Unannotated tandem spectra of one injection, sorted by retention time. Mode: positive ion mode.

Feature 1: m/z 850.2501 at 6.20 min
```
(184.0732, 46)
(223.0627, 22)
(266.9989, 28)
(281.0503, 75)
(297.0779, 30)
(341.0168, 59)
(355.0688, 262)
(371.1003, 229)
(429.0905, 96)
(445.1184, 120)
(503.1014, 33)
(519.1446, 34)
(577.1274, 26)
(587.5424, 23)
(651.5344, 48)
(665.5444, 182)
(732.5535, 249)
(733.5427, 29)
(763.4495, 45)
(792.5876, 31)
(815.2114, 131)
(850.2497, 1000)
```

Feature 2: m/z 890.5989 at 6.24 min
```
(613.5541, 818)
(630.5551, 56)
(705.5800, 943)
(790.6576, 39)
(792.6641, 122)
(807.5704, 70)
(810.6685, 38)
(832.5831, 90)
(873.5798, 364)
(890.5942, 1000)
```

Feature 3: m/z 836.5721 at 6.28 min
```
(651.5318, 1000)
(738.6194, 53)
(754.5314, 133)
(756.6340, 21)
```

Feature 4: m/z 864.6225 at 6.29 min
```
(184.0730, 91)
(679.5643, 220)
(806.5674, 1000)
```

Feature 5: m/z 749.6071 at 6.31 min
```
(184.0726, 228)
(309.2958, 8)
(361.2732, 40)
(362.2768, 48)
(387.2891, 12)
(388.2595, 31)
(389.2654, 23)
(563.5264, 6)
(564.5397, 57)
(606.5412, 11)
(608.5109, 56)
(731.5253, 5)
(732.5411, 6)
(732.5767, 15)
(749.6085, 1000)
```

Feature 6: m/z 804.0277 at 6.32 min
```
(184.0715, 1000)
(520.3222, 69)
(588.5470, 90)
(599.4943, 104)
(603.5278, 63)
(604.5430, 79)
(605.5415, 98)
(617.5588, 76)
(618.5525, 497)
(619.5698, 90)
(621.4741, 360)
(621.5013, 93)
(623.6143, 191)
(745.4847, 678)
(758.5497, 69)
(782.5518, 103)
(782.5936, 88)
(783.5518, 72)
(783.5744, 103)
(785.6150, 114)
(785.6724, 65)
(801.9770, 102)
```

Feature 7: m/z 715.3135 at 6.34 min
```
(119.0851, 101)
(184.0728, 250)
(264.2660, 281)
(313.2794, 163)
(314.2620, 82)
(393.2318, 91)
(573.4874, 441)
(573.5229, 55)
(574.4863, 793)
(574.5143, 497)
(600.5176, 1000)
(603.5223, 170)
(680.4360, 60)
(697.5729, 243)
(698.5044, 122)
```

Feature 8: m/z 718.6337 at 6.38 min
```
(125.0000, 26)
(184.0735, 1000)
(185.0765, 235)
(575.5066, 34)
(576.5002, 75)
(577.5125, 462)
(700.5835, 60)
(716.3034, 31)
```

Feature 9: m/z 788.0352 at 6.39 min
```
(184.0748, 53)
(603.5337, 1000)
```

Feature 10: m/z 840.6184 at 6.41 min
```
(184.0725, 54)
(655.5639, 1000)
(699.5327, 824)
(782.5676, 545)
```

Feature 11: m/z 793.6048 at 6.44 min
```
(184.0723, 20)
(605.5482, 43)
(606.5524, 383)
(607.5553, 315)
(608.5585, 1000)
(650.5203, 42)
(651.5255, 43)
(652.5287, 221)
```

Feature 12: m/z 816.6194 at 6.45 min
```
(184.0727, 104)
(631.5637, 1000)
(675.5329, 158)
(758.5677, 829)
```

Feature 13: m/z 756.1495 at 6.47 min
```
(86.0973, 22)
(124.9981, 27)
(146.9798, 43)
(184.0722, 1000)
(185.0762, 93)
(262.2534, 110)
(313.2772, 84)
(546.5099, 42)
(558.5204, 304)
(558.5418, 95)
(572.4682, 71)
(575.4624, 28)
(576.5344, 361)
(594.5291, 43)
(599.5107, 347)
(600.5182, 87)
(614.5336, 88)
(696.4406, 31)
(696.4704, 31)
(731.5990, 64)
(738.5980, 700)
(754.0984, 33)
```

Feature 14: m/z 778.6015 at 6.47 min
```
(184.0728, 366)
(264.2715, 27)
(579.5305, 840)
(591.5348, 25)
(592.5398, 28)
(593.5414, 206)
(598.5631, 25)
(603.5336, 37)
(605.5493, 183)
(606.5519, 24)
(637.5188, 155)
(720.5509, 1000)
(760.6048, 37)
```

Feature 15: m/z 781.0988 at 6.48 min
```
(146.9807, 139)
(184.0731, 570)
(575.5068, 260)
(576.5112, 73)
(581.5390, 113)
(597.4828, 1000)
(598.4916, 283)
(605.5253, 40)
(605.5513, 83)
(606.5488, 136)
(721.4757, 927)
(722.4706, 302)
(722.5118, 173)
(733.5817, 38)
(753.5946, 78)
(758.5715, 87)
```

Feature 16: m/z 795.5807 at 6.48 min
```
(579.5328, 1000)
(606.5521, 27)
(608.5594, 44)
(609.5673, 22)
(610.5686, 45)
(654.5507, 169)
(777.6016, 50)
(778.5607, 180)
(795.5738, 759)
```

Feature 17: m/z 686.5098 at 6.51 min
```
(135.1148, 7)
(225.2251, 6)
(237.2177, 6)
(279.1592, 14)
(285.2502, 7)
(290.2853, 7)
(297.2434, 35)
(299.2578, 147)
(311.2556, 104)
(337.2734, 14)
(362.2508, 9)
(364.2667, 9)
(376.2577, 67)
(388.2604, 92)
(390.2760, 14)
(391.2848, 46)
(413.2904, 12)
(462.3056, 6)
(523.4659, 17)
(545.4909, 129)
(668.4716, 9)
(686.5043, 1000)
```

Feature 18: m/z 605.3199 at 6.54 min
```
(95.0844, 7)
(117.0092, 51)
(265.2489, 14)
(267.2690, 6)
(575.3021, 296)
(605.3150, 1000)
```

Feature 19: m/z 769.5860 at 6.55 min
```
(184.0718, 25)
(339.2877, 26)
(340.2905, 52)
(341.2945, 41)
(625.5161, 21)
(626.5206, 247)
(627.5254, 236)
(628.5265, 1000)
```

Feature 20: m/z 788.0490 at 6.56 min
```
(124.9990, 32)
(184.0724, 701)
(185.0738, 215)
(186.0771, 131)
(187.0803, 21)
(603.5303, 1000)
(647.4853, 27)
(647.5132, 66)
(745.4789, 62)
```

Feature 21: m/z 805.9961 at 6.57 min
```
(184.0728, 492)
(185.0759, 30)
(605.5441, 35)
(606.5527, 154)
(623.4932, 35)
(746.5798, 59)
(747.4874, 32)
(747.5693, 1000)
(748.5771, 23)
```

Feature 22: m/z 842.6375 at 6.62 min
```
(184.0734, 104)
(657.5793, 559)
(701.5522, 26)
(784.5841, 1000)
```

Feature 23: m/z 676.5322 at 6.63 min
```
(281.2686, 42)
(285.2415, 690)
(286.2446, 1000)
(287.2492, 465)
(293.3065, 46)
(311.2583, 206)
(312.2625, 349)
(313.2637, 267)
(364.2559, 132)
(365.2647, 199)
(366.2687, 130)
(390.2780, 352)
(391.2800, 698)
(392.2814, 447)
(409.2492, 107)
(410.2500, 51)
(436.2716, 51)
(533.4847, 70)
(534.4774, 55)
(534.4943, 39)
(535.4964, 966)
(658.5016, 148)
```

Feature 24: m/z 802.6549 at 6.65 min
```
(59.0629, 122)
(184.0741, 165)
(219.1730, 209)
(220.1805, 103)
(264.2661, 222)
(589.5325, 151)
(589.5580, 113)
(603.5235, 167)
(617.5506, 198)
(617.5810, 164)
(620.5898, 174)
(621.6064, 97)
(622.5492, 452)
(622.6025, 362)
(640.6236, 206)
(687.6204, 142)
(726.5859, 136)
(726.6147, 125)
(742.4462, 190)
(744.5652, 134)
(744.5956, 387)
(784.6591, 1000)
```

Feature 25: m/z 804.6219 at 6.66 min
```
(184.0730, 142)
(605.5480, 503)
(619.5652, 321)
(663.5305, 33)
(746.5686, 1000)
```

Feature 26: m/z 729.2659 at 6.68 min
```
(184.0723, 93)
(252.2659, 23)
(253.2741, 23)
(264.2682, 377)
(265.2726, 166)
(282.2787, 72)
(530.5014, 20)
(530.5303, 73)
(531.5258, 69)
(532.5488, 25)
(536.5281, 28)
(547.5311, 21)
(548.5402, 287)
(549.5413, 430)
(551.5479, 32)
(566.5543, 128)
(567.5562, 172)
(710.5928, 386)
(711.5993, 1000)
```

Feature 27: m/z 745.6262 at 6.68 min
```
(184.0730, 71)
(264.2685, 101)
(265.2709, 80)
(535.5257, 63)
(546.5247, 59)
(547.5263, 294)
(549.5441, 33)
(564.5328, 67)
(565.5374, 365)
(583.5488, 45)
(604.5300, 37)
(727.5908, 1000)
```

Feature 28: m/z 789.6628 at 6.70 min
```
(184.0722, 223)
(603.5305, 97)
(604.5357, 1000)
(605.5504, 76)
(648.5035, 21)
(731.6037, 859)
(754.6093, 23)
```

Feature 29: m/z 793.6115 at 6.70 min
```
(184.0733, 858)
(185.0758, 132)
(264.2682, 105)
(265.2710, 65)
(606.5549, 71)
(607.5559, 60)
(608.5601, 218)
(613.6115, 86)
(631.6212, 38)
(652.5372, 268)
(734.5676, 94)
(735.5726, 1000)
(791.0625, 41)
```

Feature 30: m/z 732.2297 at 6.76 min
```
(124.9986, 23)
(184.0730, 1000)
(185.0752, 74)
(590.5208, 32)
(591.5204, 50)
(713.5892, 25)
(714.5936, 34)
```

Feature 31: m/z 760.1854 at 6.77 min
```
(86.0979, 43)
(124.9999, 102)
(166.0629, 23)
(184.0727, 1000)
(184.8564, 45)
(184.9613, 78)
(185.1673, 44)
(478.3271, 28)
(496.3382, 89)
(504.3433, 39)
(577.5161, 37)
(758.1599, 242)
```

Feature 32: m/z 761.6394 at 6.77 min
```
(86.0978, 45)
(124.9999, 106)
(184.0724, 1000)
(184.8570, 71)
(184.9602, 53)
(185.0747, 404)
(496.3380, 43)
(497.3427, 55)
(505.3479, 27)
(578.5209, 32)
(759.1605, 252)
```

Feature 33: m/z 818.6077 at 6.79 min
```
(184.0729, 176)
(677.5504, 120)
(760.5850, 1000)
(818.6113, 788)
```

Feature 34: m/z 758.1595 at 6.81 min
```
(124.9991, 25)
(184.0725, 1000)
(185.0741, 42)
(726.5280, 21)
(740.5921, 20)
```

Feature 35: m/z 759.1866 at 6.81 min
```
(184.0727, 1000)
(185.0746, 130)
(339.2917, 60)
(481.3201, 22)
(578.5569, 21)
(605.5522, 34)
(727.5616, 43)
(734.5705, 53)
(735.5782, 25)
(756.5654, 73)
(757.5614, 30)
```

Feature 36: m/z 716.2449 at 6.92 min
```
(184.0744, 340)
(339.2933, 245)
(575.4839, 398)
(575.5044, 1000)
(575.5361, 116)
(577.5212, 175)
(601.5117, 59)
(601.5359, 178)
```

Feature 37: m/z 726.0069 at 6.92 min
```
(265.2531, 23)
(290.2846, 23)
(337.2744, 203)
(339.2899, 1000)
(388.2618, 649)
(390.2770, 122)
(462.2982, 127)
(585.5250, 537)
(708.5278, 69)
(724.2310, 26)
```

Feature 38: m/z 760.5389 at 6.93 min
```
(86.0977, 49)
(125.0000, 102)
(184.0726, 1000)
(184.8570, 100)
(184.9640, 68)
(185.0655, 85)
(185.1678, 66)
(478.3275, 32)
(496.3393, 106)
(504.3437, 47)
(577.5182, 50)
(758.1617, 303)
```

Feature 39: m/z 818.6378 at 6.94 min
```
(184.0736, 125)
(633.5814, 645)
(677.5499, 163)
(760.5854, 1000)
```

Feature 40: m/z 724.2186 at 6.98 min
```
(133.1064, 49)
(155.0130, 27)
(203.1771, 46)
(278.2828, 71)
(279.2655, 36)
(339.2881, 394)
(361.2747, 1000)
(364.2564, 259)
(364.2794, 218)
(386.2318, 63)
(388.2569, 112)
(484.2902, 94)
(544.5482, 25)
(577.5193, 776)
(577.5427, 111)
(582.5209, 155)
(583.4924, 155)
(583.5039, 86)
(583.5309, 332)
(718.5363, 57)
```

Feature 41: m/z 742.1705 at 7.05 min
```
(184.0710, 30)
(264.2648, 171)
(278.2773, 112)
(282.2744, 29)
(341.3091, 37)
(421.2728, 57)
(544.5360, 66)
(544.5624, 43)
(550.5539, 92)
(562.5564, 374)
(568.5771, 20)
(580.5712, 71)
(600.5131, 32)
(601.5134, 128)
(601.5475, 38)
(627.5206, 61)
(627.5391, 154)
(724.6119, 1000)
(725.4969, 69)
```

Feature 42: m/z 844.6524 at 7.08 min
```
(184.0728, 31)
(659.5958, 1000)
(786.6002, 250)
```

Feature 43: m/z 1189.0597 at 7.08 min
```
(289.1507, 58)
(614.3290, 41)
(803.4002, 31)
(831.0321, 30)
(937.1046, 64)
(993.6459, 63)
(1014.5587, 28)
(1050.1970, 72)
(1087.3411, 78)
(1087.6652, 32)
(1120.3595, 323)
(1120.6956, 123)
(1123.7207, 67)
(1139.3658, 49)
(1173.2607, 89)
(1173.7644, 30)
(1177.7122, 79)
(1178.0414, 34)
(1183.3849, 1000)
(1183.7119, 389)
(1184.0541, 80)
(1189.0582, 99)
```

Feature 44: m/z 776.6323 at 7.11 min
```
(184.0729, 333)
(185.0762, 90)
(186.0776, 33)
(313.2732, 57)
(314.2767, 62)
(339.2888, 58)
(340.2933, 74)
(341.2971, 37)
(385.2746, 326)
(387.2900, 1000)
(390.2767, 517)
(392.2924, 164)
(510.2975, 83)
(577.5193, 33)
(578.5206, 76)
(579.5248, 194)
(591.5597, 93)
(597.5338, 67)
(614.5978, 35)
(635.5387, 443)
(758.5473, 60)
(774.1038, 47)
```

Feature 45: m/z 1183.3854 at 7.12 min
```
(289.1514, 56)
(614.3303, 34)
(713.3897, 25)
(716.3664, 22)
(803.4026, 31)
(831.0336, 25)
(887.5723, 35)
(937.1102, 79)
(993.6528, 65)
(1050.1920, 73)
(1087.3300, 72)
(1087.6694, 33)
(1120.3572, 329)
(1120.6952, 124)
(1123.7267, 58)
(1124.2185, 22)
(1139.3716, 55)
(1173.2574, 93)
(1177.3724, 20)
(1177.7091, 99)
(1178.0454, 36)
(1183.3832, 1000)
```

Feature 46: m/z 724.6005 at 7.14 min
```
(164.0095, 11)
(250.2525, 23)
(252.2724, 16)
(264.2689, 123)
(278.2800, 11)
(279.2647, 5)
(282.2773, 10)
(361.2729, 25)
(364.2617, 15)
(386.2496, 7)
(415.2259, 5)
(441.2353, 6)
(544.5435, 63)
(546.5565, 21)
(562.5572, 29)
(583.5078, 25)
(681.4819, 62)
(722.2382, 5)
(724.6055, 1000)
```

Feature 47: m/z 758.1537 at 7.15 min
```
(124.9978, 35)
(184.0735, 1000)
(264.2720, 30)
(265.2705, 47)
(311.2635, 54)
(313.2729, 378)
(329.2805, 50)
(337.2662, 42)
(389.2993, 35)
(561.5245, 561)
(576.5656, 128)
(577.5775, 581)
(578.5825, 68)
(579.5367, 464)
(594.5801, 198)
(595.5850, 675)
(596.5871, 175)
(603.5355, 185)
(616.5200, 73)
(617.5365, 49)
```

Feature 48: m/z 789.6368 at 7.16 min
```
(184.0733, 426)
(185.0767, 151)
(186.0771, 95)
(262.2541, 43)
(263.2574, 25)
(264.2690, 82)
(562.5568, 31)
(574.5577, 191)
(576.5729, 24)
(592.5648, 270)
(603.5331, 26)
(604.5363, 177)
(609.5789, 48)
(610.5743, 91)
(627.5901, 24)
(702.5384, 31)
(754.6174, 1000)
(772.6287, 594)
(787.0970, 29)
```

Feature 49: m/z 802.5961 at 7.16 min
```
(184.0732, 106)
(292.2988, 23)
(305.2834, 25)
(390.2758, 425)
(413.3046, 1000)
(415.3195, 49)
(522.3580, 68)
(536.3121, 66)
(622.6075, 21)
(640.6099, 41)
(661.5555, 472)
(744.5848, 355)
(770.5999, 53)
(784.5878, 43)
(800.0103, 27)
```

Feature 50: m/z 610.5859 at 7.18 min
```
(59.0623, 80)
(252.2668, 78)
(264.2672, 378)
(282.2771, 53)
(328.3196, 22)
(338.2776, 23)
(534.5221, 23)
(562.5529, 92)
(574.5526, 300)
(575.4953, 70)
(592.5645, 1000)
(610.5840, 753)
```

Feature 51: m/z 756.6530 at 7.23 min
```
(252.2673, 45)
(253.2702, 32)
(264.2678, 322)
(265.2712, 280)
(266.2732, 92)
(282.2795, 33)
(329.3276, 22)
(558.5605, 35)
(563.5588, 39)
(564.5618, 87)
(574.5527, 120)
(575.5576, 281)
(576.5651, 1000)
(577.5750, 36)
(578.5787, 118)
(592.5586, 29)
(593.5679, 89)
(594.5774, 585)
(615.5624, 25)
(738.6204, 272)
(754.2010, 25)
```

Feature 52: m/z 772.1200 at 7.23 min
```
(184.0726, 63)
(252.2686, 22)
(264.2683, 132)
(562.5538, 63)
(574.5558, 331)
(576.5696, 38)
(592.5659, 422)
(610.5740, 61)
(754.6194, 1000)
```

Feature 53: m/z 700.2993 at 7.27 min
```
(309.2361, 201)
(309.2435, 81)
(311.2416, 148)
(311.2578, 316)
(313.2762, 1000)
(337.2823, 168)
(339.2827, 436)
(339.3032, 309)
(364.2739, 44)
(390.2665, 91)
(390.2828, 648)
(559.5125, 488)
(561.5253, 181)
```

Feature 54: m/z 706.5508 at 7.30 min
```
(184.0727, 102)
(313.2657, 8)
(314.2735, 6)
(315.2797, 9)
(316.2789, 6)
(339.2947, 15)
(340.2972, 29)
(341.2944, 42)
(342.3004, 26)
(343.3022, 15)
(364.2581, 5)
(365.2623, 13)
(366.2639, 17)
(367.2700, 15)
(393.2848, 8)
(394.2970, 7)
(563.5328, 40)
(564.5374, 44)
(565.5450, 252)
(688.5460, 10)
(706.5488, 1000)
```

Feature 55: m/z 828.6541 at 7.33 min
```
(184.0741, 131)
(630.6082, 25)
(646.5954, 21)
(647.5985, 35)
(648.6192, 91)
(664.6159, 29)
(665.6314, 59)
(666.6313, 192)
(728.5555, 36)
(729.5620, 46)
(768.5093, 94)
(770.6048, 1000)
(810.6601, 118)
```

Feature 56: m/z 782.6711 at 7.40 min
```
(264.2682, 224)
(282.2787, 24)
(572.5772, 21)
(584.5754, 139)
(586.5919, 22)
(602.5862, 457)
(620.5917, 79)
(641.5641, 24)
(764.6390, 1000)
```

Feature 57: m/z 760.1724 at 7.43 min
```
(124.9983, 27)
(184.0727, 1000)
(185.0775, 32)
(265.2742, 32)
(577.5723, 21)
(579.5710, 38)
(741.6390, 146)
(742.6366, 29)
```

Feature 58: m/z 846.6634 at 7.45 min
```
(184.0733, 101)
(661.6114, 547)
(788.6161, 1000)
```

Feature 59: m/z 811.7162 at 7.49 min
```
(125.0003, 49)
(184.0732, 1000)
(264.2676, 20)
(628.5364, 26)
(629.6068, 20)
(630.6114, 24)
(631.6146, 55)
(752.5237, 48)
(793.6628, 375)
(809.0768, 97)
```

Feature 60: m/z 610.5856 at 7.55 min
```
(262.2538, 26)
(264.2694, 76)
(311.2580, 487)
(313.2737, 107)
(337.2717, 107)
(339.2891, 577)
(355.0688, 26)
(575.5027, 1000)
(593.5120, 127)
```

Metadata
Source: Mus musculus
Study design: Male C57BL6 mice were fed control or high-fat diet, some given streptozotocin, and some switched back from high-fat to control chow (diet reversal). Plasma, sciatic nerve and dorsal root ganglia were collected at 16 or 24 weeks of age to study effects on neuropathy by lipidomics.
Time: 24 weeks of age
Treatment: high-fat diet, diet reversed to control
Strain: C57BL/6
Material: sciatic nerve
Title: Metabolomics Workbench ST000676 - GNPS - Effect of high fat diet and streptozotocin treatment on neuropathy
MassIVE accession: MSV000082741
